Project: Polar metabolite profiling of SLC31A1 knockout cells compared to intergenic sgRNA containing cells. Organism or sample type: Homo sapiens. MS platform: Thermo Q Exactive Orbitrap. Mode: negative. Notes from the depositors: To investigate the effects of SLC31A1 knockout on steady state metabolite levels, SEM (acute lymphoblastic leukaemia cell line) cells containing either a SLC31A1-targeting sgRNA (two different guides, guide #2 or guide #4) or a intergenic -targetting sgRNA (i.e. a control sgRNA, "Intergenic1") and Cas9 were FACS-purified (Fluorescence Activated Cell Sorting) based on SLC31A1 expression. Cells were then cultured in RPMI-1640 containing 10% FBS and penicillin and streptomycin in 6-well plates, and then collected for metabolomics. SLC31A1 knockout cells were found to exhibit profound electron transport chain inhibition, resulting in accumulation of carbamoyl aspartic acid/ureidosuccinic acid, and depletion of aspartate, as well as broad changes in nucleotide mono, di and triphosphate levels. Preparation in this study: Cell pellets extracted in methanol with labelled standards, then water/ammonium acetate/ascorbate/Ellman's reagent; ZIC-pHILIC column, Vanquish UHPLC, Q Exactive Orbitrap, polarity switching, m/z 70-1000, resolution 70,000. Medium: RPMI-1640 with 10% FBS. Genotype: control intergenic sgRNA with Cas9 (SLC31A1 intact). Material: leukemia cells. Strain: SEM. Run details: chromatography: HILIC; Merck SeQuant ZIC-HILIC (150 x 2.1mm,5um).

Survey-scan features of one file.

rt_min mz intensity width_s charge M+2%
0.58 152.989 1.8e5 66 - -
0.62 132.057 5.3e5 5 - -
0.62 121.052 3.8e5 5 - -
0.62 133.052 3.7e5 5 - -
0.62 122.036 3.4e5 5 - -
0.62 134.036 3.3e5 5 - -
0.62 148.052 3.3e5 5 - -
0.62 145.052 3.1e5 7 - -
0.62 171.067 2.5e5 5 - -
0.62 163.062 2.4e5 5 - -
0.62 118.041 2.4e5 5 - -
0.62 175.063 2.2e5 6 - -
0.62 136.052 2.1e5 5 - -
0.62 157.052 2.0e5 5 - -
0.62 147.068 1.9e5 6 - -
0.62 159.068 1.9e5 5 - -
0.62 120.057 1.8e5 5 - -
0.80 246.975 2.4e5 45 1 -
0.84 135.971 2.5e5 49 - -
1.04 138.020 6.5e5 57 - -
1.19 172.958 8.1e5 38 - -
1.25 106.041 9.0e5 6 - -
1.25 109.041 7.2e5 6 - -
1.25 107.036 7.0e5 5 - -
1.25 132.057 6.4e5 6 - -
1.25 121.052 6.3e5 6 - -
1.25 148.052 4.8e5 6 - -
1.25 145.052 3.8e5 9 - -
1.25 133.052 3.4e5 5 - -
1.25 163.062 3.4e5 6 - -
1.25 134.036 3.4e5 6 - -
1.25 122.036 3.4e5 5 - -
1.25 136.052 3.4e5 7 - -
1.25 179.057 2.8e5 6 - -
1.25 118.041 2.2e5 7 - -
1.25 120.057 2.1e5 7 - -
1.25 171.067 2.1e5 7 - -
1.25 159.068 1.9e5 7 - -
1.25 162.067 1.8e5 5 - -
1.25 157.052 1.8e5 7 - -
1.25 150.067 1.7e5 5 - -
1.45 133.052 2.5e5 5 - -
1.45 134.036 2.2e5 11 - -
1.45 122.036 1.8e5 11 - -
1.51 747.521 8.8e5 10 - -
1.51 865.509 5.0e5 8 1 -
1.51 911.570 4.7e5 12 1 -
1.51 812.550 4.2e5 12 1 -
1.51 909.555 3.2e5 10 1 -
1.51 819.523 2.7e5 8 1 -
1.51 913.585 2.6e5 10 1 -
1.53 834.533 1.2e6 12 1 -
1.53 836.551 1.0e6 12 1 -
1.53 883.541 9.7e5 12 1 -
1.53 863.572 8.0e5 13 1 13
1.53 861.557 5.2e5 12 - -
1.53 786.534 5.1e5 12 1 -
1.53 775.555 4.9e5 13 - -
1.53 760.519 4.8e5 12 1 36
1.53 776.563 4.2e5 20 1 -
1.53 132.057 3.8e5 11 - -
1.53 810.534 3.3e5 13 1 -
1.53 98.398 2.5e5 10 - -
1.53 148.052 2.1e5 11 - -
1.53 87.619 1.8e5 10 - -
1.55 484.305 2.4e6 9 1 4
1.55 534.302 8.1e5 10 1 -
1.55 748.533 7.8e5 15 1 -
1.55 764.529 7.7e5 17 - -
1.55 72.703 2.7e5 8 - -
1.55 746.516 2.5e5 13 - -
1.55 857.525 2.3e5 9 1 -
1.57 284.260 2.3e6 8 1 -
1.57 626.274 1.3e6 9 1 -
1.57 282.280 1.2e6 7 1 -
1.57 328.286 1.2e6 8 1 -
1.57 434.309 9.6e5 8 1 -
1.57 165.041 6.0e5 12 - -
1.57 536.504 5.4e5 9 1 -
1.57 456.274 4.6e5 9 1 -
1.57 300.291 3.4e5 7 - -
1.57 326.270 3.2e5 8 - -
1.57 254.249 2.8e5 7 - -
1.57 698.561 2.6e5 21 1 -
1.57 406.278 2.4e5 7 - -
1.57 296.260 2.3e5 8 - -
1.57 342.265 2.2e5 8 - -
1.57 668.284 2.2e5 10 - -
1.57 300.255 2.1e5 7 - -
1.57 313.079 1.7e5 9 - -
1.59 766.546 1.7e6 22 1 23
1.59 473.282 7.2e5 10 1 -
1.59 697.295 7.2e5 8 1 -
1.59 722.516 5.1e5 18 - -
1.59 892.576 4.5e5 13 - -
1.59 866.561 4.4e5 16 - -
1.59 819.563 4.1e5 20 - -
1.59 239.060 3.7e5 8 - -
1.59 284.296 3.4e5 7 - -
1.59 223.028 3.4e5 10 - -
1.59 298.275 2.8e5 8 - -
1.59 344.281 2.5e5 7 - -
1.59 393.769 2.5e5 12 - -
1.59 896.604 2.1e5 13 - -
1.59 395.263 1.8e5 9 - -
1.59 752.560 1.8e5 14 1 -
1.61 750.550 1.0e6 22 - -
1.61 868.577 8.6e5 17 - -
1.61 742.542 6.9e5 15 - -
1.61 381.247 3.2e5 10 - -
1.61 716.527 3.1e5 24 - -
1.61 353.216 2.9e5 8 - -
1.61 862.561 2.9e5 12 - -
1.61 367.231 2.3e5 8 - -
1.61 854.599 2.1e5 8 - -
1.62 792.543 1.3e6 24 1 -
1.62 842.562 6.6e5 17 - -
1.62 844.577 5.4e5 21 - -
1.62 871.596 5.1e5 23 1 -
1.64 846.593 2.1e6 31 1 -
1.64 744.557 1.2e6 47 - -
1.64 183.011 8.2e5 15 - -
1.64 686.425 5.0e5 7 - -
1.64 700.440 4.3e5 7 - -
1.66 818.559 1.0e6 16 - -
1.66 269.248 5.3e5 18 1 -
1.66 751.554 5.1e5 23 - -
1.66 318.980 4.2e5 7 - -
1.66 869.580 4.2e5 23 - -
1.66 723.521 3.1e5 12 - -
1.68 447.135 1.3e6 14 - -
1.68 268.983 1.1e6 8 - -
1.68 426.998 7.3e5 13 - -
1.68 265.148 6.5e5 10 - -
1.68 894.591 5.1e5 22 - -
1.68 860.615 4.0e5 23 - -
1.68 277.991 3.7e5 14 - -
1.68 362.969 2.3e5 6 - -
1.68 79.957 2.2e5 10 - -
1.70 281.249 1.5e6 13 - -
1.70 798.253 1.4e6 8 1 -
1.70 763.209 8.7e5 10 1 -
1.70 298.943 7.7e5 8 - -
1.70 154.003 6.8e5 13 - -
1.70 266.032 6.0e5 9 - -
1.70 325.148 4.1e5 7 - -
1.70 867.565 3.7e5 15 - -
1.70 806.597 3.1e5 15 - -
1.70 322.980 2.9e5 16 - -
1.72 379.027 2.3e6 13 - -
1.72 423.020 1.7e6 14 - -
1.72 878.978 1.0e6 10 1 -
1.72 185.969 9.9e5 15 - -
1.72 870.593 9.6e5 26 - -
1.72 323.169 9.6e5 10 - -
1.72 295.138 9.3e5 10 - -
1.72 378.813 8.4e5 7 - -
1.72 316.011 8.0e5 9 - -
1.72 94.226 7.2e5 8 - -
1.72 226.027 7.1e5 14 - -
1.72 382.998 7.1e5 13 - -
1.72 105.751 6.3e5 14 - -
1.72 110.991 5.5e5 14 - -
1.72 152.985 5.3e5 13 - -
1.72 341.061 5.1e5 13 - -
1.72 485.992 5.1e5 22 - -
1.72 81.689 4.3e5 9 - -
1.72 225.928 3.9e5 15 - -
1.72 214.000 3.9e5 11 - -
1.72 341.180 3.2e5 16 - -
1.72 832.576 3.1e5 7 - -
1.72 327.164 3.1e5 11 - -
1.72 288.016 3.0e5 11 - -
1.72 81.688 2.8e5 10 - -
1.72 311.133 1.9e5 8 - -
1.74 848.608 2.0e6 40 1 25
1.74 259.984 1.7e6 13 - -
1.74 309.153 1.5e6 11 - -
1.74 123.999 1.4e6 13 - -
1.74 815.032 9.8e5 9 - -
1.74 151.981 8.6e5 10 - -
1.74 179.017 7.9e5 13 - -
1.74 363.978 7.0e5 10 - -
1.74 108.003 5.8e5 9 - -
1.74 230.994 5.8e5 9 - -
1.74 283.137 5.7e5 13 - -
1.74 506.977 5.0e5 8 - -
1.74 279.233 4.1e5 11 - -
1.74 164.018 4.0e5 13 - -
1.74 218.986 3.9e5 6 - -
1.74 107.036 3.0e5 11 - -
1.74 258.976 3.0e5 13 - -
1.74 584.357 2.8e5 18 - -
1.74 373.990 2.4e5 15 - -
1.74 874.624 2.3e5 15 - -
1.74 83.246 2.1e5 7 - -
1.76 94.114 2.3e6 10 - -
1.76 224.002 1.8e6 13 - -
1.76 763.566 1.6e6 23 1 -
1.76 420.033 1.6e6 10 1 -
1.76 290.990 1.2e6 8 - -
1.76 212.002 1.2e6 13 - -
1.76 94.753 8.3e5 11 - -
1.76 334.001 7.6e5 13 - -
1.76 94.113 7.6e5 9 - -
1.76 122.991 7.4e5 10 - -
1.76 257.990 7.1e5 7 - -
1.76 225.010 5.8e5 11 - -
1.76 248.080 5.8e5 14 - -
1.76 182.028 5.1e5 9 - -
1.76 765.533 4.9e5 21 - -
1.76 241.217 4.9e5 9 - -
1.76 743.546 4.4e5 20 - -
1.76 229.986 3.8e5 10 - -
1.76 482.254 3.7e5 11 - -
1.76 337.185 3.2e5 14 - -
1.76 80.131 2.8e5 9 - -
1.76 107.991 2.8e5 9 - -
1.76 138.002 2.0e5 10 - -
1.78 168.966 1.3e6 10 - -
1.78 227.202 1.1e6 7 - -
1.78 337.012 1.1e6 10 - -
1.78 305.019 1.1e6 11 - -
1.78 318.998 9.6e5 14 - -
1.78 391.023 9.2e5 13 - -
1.78 832.988 9.0e5 10 - -
1.78 294.179 7.8e5 13 - -
1.78 422.769 7.3e5 14 - -
1.78 135.986 6.9e5 13 - -
1.78 379.209 6.1e5 10 - -
1.78 388.061 4.9e5 13 - -
1.78 314.168 4.8e5 17 - -
1.78 486.940 3.9e5 11 - -
1.78 170.995 3.9e5 7 - -
1.78 150.014 3.7e5 10 - -
1.78 168.989 3.1e5 7 - -
1.78 154.962 2.8e5 13 - -
1.78 106.995 2.6e5 14 - -
1.78 94.336 2.6e5 11 - -
1.78 227.997 2.5e5 6 - -
1.80 138.020 1.3e6 47 - -
1.80 422.764 6.1e5 14 - -
1.80 289.023 3.5e5 11 - -
1.80 235.170 2.7e5 16 - -
1.80 254.059 2.6e5 6 - -
1.82 274.002 2.1e6 8 - -
1.82 393.022 1.5e6 13 - -
1.82 309.171 9.7e5 9 - -
1.82 339.254 7.5e5 14 - -
1.82 257.981 5.5e5 6 - -
1.82 423.221 5.2e5 14 - -
1.82 121.052 5.1e5 14 - -
1.82 301.217 4.7e5 17 - -
1.82 185.155 3.8e5 10 - -
1.82 375.980 3.0e5 8 - -
1.82 552.272 2.5e5 18 - -
1.82 195.139 2.4e5 5 - -
1.83 293.176 2.2e6 19 - -
1.83 299.202 9.9e5 14 - -
1.83 199.170 8.2e5 10 - -
1.83 528.272 7.7e5 19 - -
1.83 458.969 4.6e5 13 - -
1.83 124.994 2.2e5 8 - -
1.83 216.124 1.9e5 9 - -
1.85 269.139 9.4e5 9 - -
1.85 349.977 7.6e5 11 - -
1.85 154.996 4.3e5 5 - -
1.85 313.181 4.1e5 7 - -
1.85 95.980 3.1e5 8 - -
1.85 774.549 2.6e5 18 - -
1.85 205.160 2.4e5 18 - -
1.85 834.533 1.9e5 14 - -
1.87 745.561 5.0e5 44 - -
1.87 236.105 2.0e5 30 - -
1.89 171.139 1.9e6 11 1 -
1.89 456.973 1.2e6 10 1 -
1.89 258.007 1.2e6 8 1 -
1.89 551.955 8.2e5 11 1 -
1.89 503.972 6.1e5 10 - -
1.89 682.016 3.0e5 7 - -
1.89 239.140 2.7e5 22 - -
1.89 499.100 2.2e5 9 - -
1.89 505.970 2.1e5 13 - -
1.89 795.563 1.9e5 15 - -
1.89 253.144 1.8e5 11 - -
1.89 752.561 1.8e5 22 - -
1.91 639.901 1.1e6 13 1 -
1.91 332.975 3.4e5 10 - -
1.91 376.973 2.7e5 12 - -
1.91 823.590 1.9e5 24 - -
1.93 165.041 8.4e5 9 - -
1.93 332.984 4.4e5 9 - -
1.93 262.064 2.2e5 12 - -
1.93 579.935 2.2e5 9 - -
1.95 373.129 1.3e6 13 1 -
1.95 354.962 8.0e5 10 - -
1.95 498.289 3.6e5 13 - -
1.95 356.959 3.4e5 9 - -
1.95 515.991 3.2e5 9 - -
1.95 197.049 2.6e5 7 - -
1.95 317.212 2.2e5 12 - -
1.95 329.140 1.7e5 9 - -
1.97 315.197 9.8e5 15 1 -
1.97 267.014 1.8e5 9 - -
1.99 143.108 1.9e6 5 1 -
1.99 212.012 1.7e6 8 - -
1.99 289.102 1.6e6 8 1 -
1.99 214.009 5.2e5 7 - -
1.99 757.101 3.9e5 9 1 -
1.99 303.948 2.3e5 8 - -
1.99 318.968 2.3e5 13 - -
2.01 591.944 1.2e6 12 1 16
2.01 279.044 1.2e6 8 1 -
2.01 575.949 5.1e5 12 1 -
2.01 167.038 2.8e5 7 - -
2.01 747.041 2.7e5 8 - -
2.01 329.234 2.6e5 13 - -
2.03 329.176 3.9e5 9 1 -
2.03 323.034 3.0e5 7 - -
2.03 361.166 2.2e5 12 - -
2.05 282.021 2.8e5 7 - -
2.05 344.027 2.6e5 8 - -
2.06 182.038 4.7e5 9 - -
2.06 283.191 1.9e5 16 - -
2.08 242.176 1.5e6 8 1 -
2.08 168.984 9.0e5 45 - -
2.08 214.018 6.3e5 7 - -
2.08 682.016 2.7e5 6 - -
2.08 168.030 2.0e5 8 - -
2.08 465.018 2.0e5 8 - -
2.08 185.987 1.9e5 16 - -
2.10 209.009 1.5e6 9 1 -
2.10 197.996 1.2e6 8 1 29
2.10 180.030 8.9e5 7 1 -
2.10 106.041 7.2e5 6 - -
2.10 208.025 6.1e5 12 - -
2.10 154.006 4.9e5 7 - -
2.10 353.052 2.9e5 7 - -
2.10 145.052 2.7e5 6 - -
2.10 177.056 1.7e5 9 - -
2.12 393.981 1.0e6 9 1 -
2.12 250.054 6.1e5 8 1 -
2.12 136.040 3.9e5 10 - -
2.12 224.039 3.4e5 7 - -
2.12 259.046 2.9e5 15 - -
2.12 375.145 2.9e5 15 - -
2.12 596.962 2.4e5 12 - -
2.12 289.932 2.3e5 7 - -
2.12 448.307 2.3e5 13 1 -
2.14 457.053 2.2e6 9 1 9
2.14 413.064 5.2e5 9 1 -
2.14 116.928 3.5e5 20 - -
2.14 517.988 2.6e5 15 - -
2.14 194.906 2.6e5 12 - -
2.14 187.007 1.9e5 7 - -
2.14 881.063 1.7e5 7 - -
2.16 224.056 6.4e5 9 - -
2.16 153.020 3.0e5 9 - -
2.16 295.046 2.6e5 17 - -
2.16 312.055 2.5e5 9 - -
2.16 366.063 2.0e5 9 1 -
2.16 184.017 1.8e5 5 - -
2.18 223.025 4.9e5 9 1 -
2.18 295.898 4.8e5 9 - -
2.18 297.062 4.2e5 9 - -
2.18 331.192 2.7e5 19 - -
2.18 212.057 2.6e5 8 - -
2.18 297.895 1.8e5 12 - -
2.20 297.025 6.2e5 13 1 -
2.20 681.046 2.0e5 8 - -
2.20 228.160 2.0e5 6 - -
2.20 145.087 1.9e5 6 - -
2.20 175.098 1.7e5 5 - -
2.22 646.987 2.3e6 8 1 15
2.22 210.041 1.5e6 8 1 -
2.22 171.103 5.6e5 19 - -
2.22 195.030 3.9e5 8 - -
2.22 183.030 1.8e5 7 - -
2.22 873.676 1.7e5 10 - -
2.22 577.027 1.7e5 6 - -
2.24 166.051 5.2e5 7 - -
2.24 561.970 4.0e5 12 1 -
2.24 211.025 3.9e5 9 - -
2.24 148.987 3.8e5 8 - -
2.24 185.028 3.8e5 6 - -
2.24 529.996 3.3e5 12 - -
2.24 449.048 3.1e5 9 - -
2.24 226.036 2.5e5 7 - -
2.24 150.020 2.1e5 8 - -
2.24 207.012 2.0e5 6 - -
2.24 157.087 1.9e5 9 - -
2.24 285.126 1.9e5 5 - -
2.24 318.986 1.8e5 8 - -
2.26 129.056 1.2e6 15 - -
2.26 241.035 4.6e5 12 - -
2.26 261.061 3.4e5 6 - -
2.26 181.014 2.5e5 7 - -
2.26 443.038 2.0e5 6 - -
2.28 132.057 7.9e5 5 - -
2.28 121.052 6.2e5 5 - -
